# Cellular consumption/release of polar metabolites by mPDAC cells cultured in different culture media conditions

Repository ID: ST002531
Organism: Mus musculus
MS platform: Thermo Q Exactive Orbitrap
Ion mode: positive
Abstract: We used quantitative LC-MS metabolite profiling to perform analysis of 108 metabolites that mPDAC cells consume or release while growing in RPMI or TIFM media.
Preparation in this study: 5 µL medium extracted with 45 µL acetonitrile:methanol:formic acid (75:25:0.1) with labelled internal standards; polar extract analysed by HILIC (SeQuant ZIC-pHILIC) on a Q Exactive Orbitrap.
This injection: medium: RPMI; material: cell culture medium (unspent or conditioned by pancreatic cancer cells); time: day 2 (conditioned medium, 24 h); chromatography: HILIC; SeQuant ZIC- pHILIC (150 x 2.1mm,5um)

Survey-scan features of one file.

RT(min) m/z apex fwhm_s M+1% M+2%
9.34 259.141 2.0e5 11 - -
9.34 106.069 2.0e5 12 - -
9.34 358.198 1.8e5 9 - -
9.34 308.116 1.2e5 6 - -
9.34 303.073 1.1e5 12 - -
9.36 156.065 3.2e5 16 - -
9.36 212.106 2.4e5 20 - -
9.36 304.047 2.0e5 13 - -
9.36 424.049 1.9e5 8 - -
9.36 138.067 1.8e5 7 - -
9.36 121.063 1.7e5 9 - -
9.36 77.070 1.6e5 12 - -
9.36 146.713 1.3e5 9 - -
9.36 200.041 1.1e5 7 - -
9.36 200.165 1.0e5 14 - -
9.36 329.009 8.7e4 9 - -
9.38 82.053 5.2e5 7 - -
9.38 120.070 3.6e5 9 - -
9.38 268.104 1.6e5 13 - -
9.38 163.104 1.5e5 7 - -
9.38 173.137 1.5e5 6 - -
9.38 332.186 1.3e5 8 - -
9.38 120.079 1.2e5 9 - -
9.38 170.129 1.1e5 13 - -
9.40 184.079 5.1e5 14 - -
9.40 95.061 3.1e5 29 - -
9.40 638.125 2.8e5 9 - -
9.40 335.038 2.3e5 6 - -
9.40 112.087 2.3e5 11 - -
9.40 160.097 1.9e5 31 - -
9.40 331.154 1.7e5 11 - -
9.40 144.157 1.6e5 11 - -
9.40 256.782 1.5e5 7 - -
9.40 294.443 1.3e5 11 - -
9.42 164.102 3.9e5 13 - -
9.42 201.137 2.7e5 13 - -
9.42 248.124 2.3e5 12 - -
9.42 159.584 2.2e5 5 - -
9.42 139.051 2.1e5 13 - -
9.42 123.076 2.1e5 13 - -
